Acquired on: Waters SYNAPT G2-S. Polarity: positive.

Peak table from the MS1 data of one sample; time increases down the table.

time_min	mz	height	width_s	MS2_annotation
10.52	780.3092	2.7e3	26
10.52	718.6109	2.7e3	33
10.52	687.4363	2.6e3	38
10.52	703.4498	2.6e3	82
10.52	725.6633	2.5e3	21
10.52	844.5474	2.5e3	51
10.52	829.5228	2.5e3	95
10.52	775.4844	2.4e3	63
10.52	830.5222	2.3e3	29
10.52	766.5041	2.3e3	26
10.52	695.4559	2.3e3	50
10.52	777.3176	2.3e3	50
10.52	781.9970	2.2e3	24
10.52	765.3047	2.2e3	58
10.52	753.2987	2.0e3	29
10.52	839.0448	1.9e3	38
10.52	798.3165	1.7e3	38
10.58	703.5048	7.7e3	16
10.58	784.5021	4.6e3	46
10.58	773.4892	4.1e3	51
10.58	734.4711	4.1e3	46
10.58	809.5146	4.0e3	38
10.58	748.4818	3.7e3	54
10.58	717.4464	3.3e3	83
10.58	829.5436	3.1e3	34
10.58	778.4899	2.9e3	36
10.58	821.5163	2.6e3	33
10.58	721.4447	2.3e3	29
10.58	758.0809	2.2e3	41
10.58	720.4638	2.2e3	70
10.58	682.4229	2.2e3	16
10.58	790.5228	2.2e3	66
10.58	728.1269	2.0e3	45
10.58	801.9103	1.9e3	58
10.58	796.9081	1.9e3	24
10.58	671.4241	1.7e3	33
10.58	757.8864	1.7e3	58
10.64	696.4480	3.8e3	29
10.64	726.4561	3.2e3	78
10.64	758.4776	3.1e3	87
10.64	805.5138	2.7e3	33
10.64	776.4873	2.6e3	34
10.64	737.6664	2.1e3	21
10.64	834.5236	2.1e3	21
10.64	730.4822	2.0e3	63
10.64	782.6775	1.9e3	33
10.72	834.5988	3.3e4	33	PC 40:6, C48H84NO8P [M+H]+
10.72	702.4492	3.9e3	46
10.72	747.4798	3.8e3	75
10.72	788.4993	3.5e3	37
10.72	800.5127	3.1e3	33
10.72	712.4603	3.1e3	50
10.72	720.4539	3.0e3	50
10.72	750.2601	2.4e3	22
10.72	793.5194	2.1e3	29
10.78	737.4762	3.6e3	33
10.78	678.4393	3.1e3	45
10.78	774.5096	3.0e3	109
10.78	833.0278	2.6e3	49
10.78	763.4735	2.5e3	37
10.78	691.4332	2.0e3	29
10.78	769.2966	2.0e3	63
10.86	728.4657	3.6e3	67
10.86	758.4889	2.8e3	46
10.86	729.4727	2.7e3	41
10.86	809.5273	2.6e3	37
10.86	694.4453	2.0e3	46
10.92	766.4895	3.5e3	17
10.92	751.4833	2.8e3	58
10.92	749.4901	2.4e3	33
10.92	706.4498	2.3e3	29
10.92	739.4770	2.2e3	46
10.92	813.5240	2.2e3	46
10.92	819.5420	2.1e3	34
10.92	774.3177	2.0e3	37
10.92	699.4499	1.9e3	33
10.92	804.5269	1.8e3	44
10.92	741.2669	1.7e3	51
11.00	828.5311	4.5e3	34
11.00	756.4903	3.8e3	34
11.00	799.5104	3.8e3	58
11.00	770.4868	3.6e3	34
11.00	794.4969	3.5e3	45
11.00	736.4818	3.4e3	38
11.00	846.5455	3.4e3	16
11.00	709.4368	3.3e3	53
11.00	779.4848	3.3e3	70
11.00	711.4466	3.2e3	58
11.00	712.4494	3.2e3	42
11.00	801.5171	3.0e3	65
11.00	778.3092	2.9e3	29
11.00	704.4456	2.8e3	49
11.00	825.5293	2.8e3	46
11.00	845.5403	2.8e3	17
11.00	848.5478	2.8e3	54
11.00	761.4776	2.6e3	82
11.00	681.4373	2.6e3	62
11.00	690.4485	2.6e3	29
11.00	750.4913	2.5e3	49
11.00	730.4705	2.4e3	24
